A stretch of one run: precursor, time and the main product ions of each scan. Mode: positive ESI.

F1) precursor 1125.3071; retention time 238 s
287.0558 (Intensität 999) | 288.0587 (Intensität 155) | 449.1080 (Intensität 195) | 450.1099 (Intensität 45) | 963.2538 (Intensität 124) | 964.2587 (Intensität 57) | 1125.3032 (Intensität 97)

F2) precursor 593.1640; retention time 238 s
147.0441 (Intensität 56) | 175.0397 (Intensität 184) | 207.0667 (Intensität 478) | 208.0704 (Intensität 73) | 287.0563 (Intensität 999) | 288.0604 (Intensität 172)

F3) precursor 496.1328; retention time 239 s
117.9810 (Intensität 48) | 130.0656 (Intensität 545) | 131.0700 (Intensität 62) | 135.0056 (Intensität 79) | 145.0642 (Intensität 51) | 175.0009 (Intensität 58) | 199.0743 (Intensität 113) | 202.9956 (Intensität 65) | 204.0406 (Intensität 45) | 221.0068 (Intensität 999) | 222.0083 (Intensität 104) | 287.0549 (Intensität 140) | 292.0433 (Intensität 99) | 367.0723 (Intensität 99)

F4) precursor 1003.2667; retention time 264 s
147.0439 (Intensität 163) | 148.0470 (Intensität 66) | 309.0984 (Intensität 57) | 443.0962 (Intensität 999) | 444.0987 (Intensität 169) | 489.1362 (Intensität 52) | 493.1370 (Intensität 153) | 1003.2650 (Intensität 476)

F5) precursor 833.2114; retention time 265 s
175.0381 (Intensität 123) | 207.0269 (Intensität 48) | 207.0659 (Intensität 999) | 208.0691 (Intensität 176) | 285.0409 (Intensität 260) | 286.0492 (Intensität 56) | 303.0491 (Intensität 551) | 304.0607 (Intensität 98) | 369.1273 (Intensität 102)

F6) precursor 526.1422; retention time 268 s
117.0581 (Intensität 69) | 128.0523 (Intensität 50) | 145.0550 (Intensität 262) | 160.0761 (Intensität 999) | 161.0807 (Intensität 172)

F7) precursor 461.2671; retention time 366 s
127.0156 (Intensität 61) | 230.2493 (Intensität 999) | 231.2520 (Intensität 161) | 261.2225 (Intensität 56) | 335.2581 (Intensität 239) | 336.2626 (Intensität 86)

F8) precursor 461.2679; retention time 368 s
81.0729 (Intensität 60) | 93.0714 (Intensität 62) | 98.9854 (Intensität 72) | 109.1031 (Intensität 56) | 127.0158 (Intensität 122) | 133.1050 (Intensität 50) | 147.1119 (Intensität 50) | 159.1178 (Intensität 57) | 183.0424 (Intensität 73) | 230.2482 (Intensität 999) | 231.2551 (Intensität 144) | 243.2101 (Intensität 73) | 335.2570 (Intensität 340) | 336.2653 (Intensität 65)

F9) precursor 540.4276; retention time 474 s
102.0918 (Intensität 64) | 123.1207 (Intensität 101) | 283.2668 (Intensität 164) | 284.2658 (Intensität 55) | 340.3214 (Intensität 999) | 341.3240 (Intensität 222) | 366.3358 (Intensität 49) | 483.2462 (Intensität 94) | 540.4257 (Intensität 233)

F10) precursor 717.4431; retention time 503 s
183.0415 (Intensität 56) | 197.1312 (Intensität 60) | 201.0555 (Intensität 50) | 507.4050 (Intensität 139) | 517.4034 (Intensität 69) | 535.4166 (Intensität 102) | 573.4253 (Intensität 60) | 577.5272 (Intensität 48) | 587.4623 (Intensität 77) | 591.4385 (Intensität 999) | 592.4457 (Intensität 369) | 593.4380 (Intensität 53) | 619.4592 (Intensität 105) | 717.4482 (Intensität 343)

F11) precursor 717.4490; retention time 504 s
127.0153 (Intensität 53) | 199.1507 (Intensität 58) | 289.1811 (Intensität 55) | 517.4057 (Intensität 80) | 518.4022 (Intensität 52) | 535.4155 (Intensität 119) | 587.4631 (Intensität 57) | 591.3663 (Intensität 51) | 591.4407 (Intensität 999) | 592.4409 (Intensität 462) | 593.4445 (Intensität 110) | 619.4555 (Intensität 108) | 620.4745 (Intensität 51) | 717.4487 (Intensität 342)

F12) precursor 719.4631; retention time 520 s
155.0122 (Intensität 63) | 157.1033 (Intensität 45) | 337.1073 (Intensität 151) | 403.2808 (Intensität 67) | 519.4155 (Intensität 98) | 537.4318 (Intensität 99) | 538.4373 (Intensität 50) | 549.4813 (Intensität 88) | 575.4543 (Intensität 76) | 593.4579 (Intensität 999) | 594.4598 (Intensität 457) | 595.4650 (Intensität 93) | 619.4552 (Intensität 49) | 719.4649 (Intensität 401)

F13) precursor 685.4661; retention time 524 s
333.2059 (Intensität 174) | 389.2101 (Intensität 47) | 389.2342 (Intensität 55) | 682.4368 (Intensität 61) | 683.4509 (Intensität 202) | 685.4637 (Intensität 999)

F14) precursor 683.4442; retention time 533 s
273.1879 (Intensität 67) | 317.2139 (Intensität 86) | 331.1966 (Intensität 75) | 333.2057 (Intensität 73) | 335.2120 (Intensität 85) | 373.2335 (Intensität 86) | 389.2293 (Intensität 115) | 585.4575 (Intensität 86) | 680.4290 (Intensität 102) | 681.4357 (Intensität 130) | 683.4479 (Intensität 999)

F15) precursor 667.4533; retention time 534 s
148.9979 (Intensität 51) | 317.2139 (Intensität 138) | 373.2323 (Intensität 98) | 540.3699 (Intensität 50) | 622.0316 (Intensität 772) | 623.0250 (Intensität 87) | 665.3908 (Intensität 51) | 667.4563 (Intensität 999)

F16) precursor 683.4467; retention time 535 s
273.1880 (Intensität 62) | 331.1879 (Intensität 124) | 332.1958 (Intensität 35) | 333.2059 (Intensität 39) | 335.2214 (Intensität 23) | 335.2605 (Intensität 26) | 387.2176 (Intensität 76) | 388.2224 (Intensität 30) | 585.4553 (Intensität 48) | 680.4226 (Intensität 24) | 680.4670 (Intensität 29) | 681.4340 (Intensität 69) | 683.4499 (Intensität 999)

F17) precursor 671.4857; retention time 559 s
319.2312 (Intensität 99) | 375.2505 (Intensität 147) | 376.2556 (Intensität 52) | 571.4385 (Intensität 76) | 623.0402 (Intensität 51) | 668.4597 (Intensität 82) | 671.4848 (Intensität 999)

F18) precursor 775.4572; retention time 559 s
148.9987 (Intensität 188) | 184.0729 (Intensität 116) | 611.4623 (Intensität 79) | 629.4760 (Intensität 80) | 633.4128 (Intensität 91) | 633.4465 (Intensität 152) | 646.4764 (Intensität 97) | 649.4436 (Intensität 999) | 650.4419 (Intensität 369) | 651.4537 (Intensität 217) | 652.4724 (Intensität 119) | 759.4562 (Intensität 314) | 773.4873 (Intensität 78) | 775.4527 (Intensität 619)

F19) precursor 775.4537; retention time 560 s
148.9981 (Intensität 85) | 184.0737 (Intensität 120) | 631.5762 (Intensität 55) | 633.4412 (Intensität 85) | 635.4605 (Intensität 57) | 646.4747 (Intensität 65) | 649.4452 (Intensität 999) | 650.4464 (Intensität 438) | 651.4600 (Intensität 227) | 652.4699 (Intensität 73) | 759.4595 (Intensität 119) | 760.4582 (Intensität 82) | 773.4848 (Intensität 121) | 775.4524 (Intensität 529)

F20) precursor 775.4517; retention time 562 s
148.9991 (Intensität 135) | 184.0757 (Intensität 92) | 275.2038 (Intensität 77) | 611.4612 (Intensität 85) | 633.4476 (Intensität 104) | 647.4310 (Intensität 82) | 649.4450 (Intensität 999) | 650.4482 (Intensität 409) | 651.4590 (Intensität 488) | 652.4704 (Intensität 172) | 759.4596 (Intensität 166) | 772.4852 (Intensität 73) | 773.4348 (Intensität 127) | 775.4509 (Intensität 670)

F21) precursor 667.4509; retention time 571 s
147.1166 (Intensität 82) | 171.1173 (Intensität 74) | 263.2383 (Intensität 89) | 317.2094 (Intensität 105) | 333.2052 (Intensität 268) | 334.2068 (Intensität 87) | 337.2756 (Intensität 83) | 373.2387 (Intensität 78) | 389.2357 (Intensität 99) | 543.4091 (Intensität 435) | 544.4092 (Intensität 177) | 622.0308 (Intensität 373) | 623.0178 (Intensität 77) | 667.4546 (Intensität 999)

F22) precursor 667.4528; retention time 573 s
171.1201 (Intensität 48) | 281.1748 (Intensität 49) | 317.2107 (Intensität 68) | 333.2063 (Intensität 249) | 373.2433 (Intensität 73) | 389.2273 (Intensität 83) | 540.0235 (Intensität 64) | 543.4017 (Intensität 259) | 544.4127 (Intensität 74) | 622.0299 (Intensität 380) | 623.0385 (Intensität 54) | 664.4937 (Intensität 43) | 665.4357 (Intensität 55) | 667.4543 (Intensität 999)

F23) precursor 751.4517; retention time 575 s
93.0721 (Intensität 144) | 183.0460 (Intensität 182) | 273.1890 (Intensität 155) | 291.1967 (Intensität 465) | 335.2639 (Intensität 160) | 337.2759 (Intensität 139) | 467.3740 (Intensität 185) | 529.3882 (Intensität 321) | 607.4352 (Intensität 232) | 625.4451 (Intensität 999) | 626.4474 (Intensität 346) | 627.4656 (Intensität 147) | 653.4878 (Intensität 180) | 751.4493 (Intensität 347)

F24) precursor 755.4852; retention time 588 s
121.1030 (Intensität 100) | 183.0425 (Intensität 88) | 184.0736 (Intensität 432) | 263.2348 (Intensität 86) | 275.2022 (Intensität 164) | 337.2745 (Intensität 246) | 491.3715 (Intensität 252) | 531.4026 (Intensität 999) | 532.4074 (Intensität 372) | 611.4638 (Intensität 305) | 612.4692 (Intensität 110) | 627.4611 (Intensität 93) | 629.4777 (Intensität 341) | 630.4883 (Intensität 157)

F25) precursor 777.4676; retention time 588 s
148.9981 (Intensität 91) | 184.0732 (Intensität 91) | 633.4565 (Intensität 42) | 649.4402 (Intensität 66) | 651.4587 (Intensität 999) | 652.4633 (Intensität 357) | 653.4697 (Intensität 134) | 654.4597 (Intensität 41) | 775.4570 (Intensität 50) | 777.4677 (Intensität 726)

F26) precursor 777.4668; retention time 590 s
148.9979 (Intensität 114) | 633.4490 (Intensität 69) | 649.4464 (Intensität 42) | 651.4586 (Intensität 999) | 652.4630 (Intensität 417) | 653.4621 (Intensität 139) | 775.4515 (Intensität 51) | 777.4677 (Intensität 758)

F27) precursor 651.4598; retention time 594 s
317.2115 (Intensität 128) | 335.2553 (Intensität 24) | 357.2435 (Intensität 29) | 373.2297 (Intensität 40) | 611.4607 (Intensität 18) | 651.4598 (Intensität 999)

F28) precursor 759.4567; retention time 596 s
148.9982 (Intensität 789) | 184.0753 (Intensität 533) | 465.2404 (Intensität 128) | 531.4030 (Intensität 118) | 532.4072 (Intensität 189) | 593.4553 (Intensität 184) | 615.4365 (Intensität 799) | 616.4405 (Intensität 366) | 633.4485 (Intensität 815) | 634.4507 (Intensität 401) | 741.4449 (Intensität 999) | 742.4504 (Intensität 479) | 756.5587 (Intensität 120) | 759.4544 (Intensität 356)

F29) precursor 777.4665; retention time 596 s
148.9985 (Intensität 159) | 184.0745 (Intensität 999) | 185.0760 (Intensität 81) | 497.2237 (Intensität 58) | 593.4551 (Intensität 121) | 649.4510 (Intensität 230) | 650.4471 (Intensität 136) | 651.4594 (Intensität 988) | 652.4622 (Intensität 440) | 653.4724 (Intensität 268) | 654.4781 (Intensität 75) | 669.4754 (Intensität 65) | 775.4537 (Intensität 352) | 777.4683 (Intensität 739)

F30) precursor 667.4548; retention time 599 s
95.0861 (Intensität 38) | 137.1348 (Intensität 39) | 259.2063 (Intensität 57) | 313.2735 (Intensität 58) | 331.1898 (Intensität 224) | 332.1887 (Intensität 50) | 333.2013 (Intensität 51) | 337.2756 (Intensität 62) | 387.2122 (Intensität 74) | 541.3806 (Intensität 64) | 542.3892 (Intensität 49) | 622.0263 (Intensität 195) | 623.0411 (Intensität 37) | 667.4578 (Intensität 999)

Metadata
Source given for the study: food metagenome
Mass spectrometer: maXis
Method: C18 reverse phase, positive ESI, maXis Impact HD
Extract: ethanol-water
Material: food
Title: GFOP - Food - Plate1-26;28
Tags: Food, Global FoodOmics, GFOP, Beverage
Accession: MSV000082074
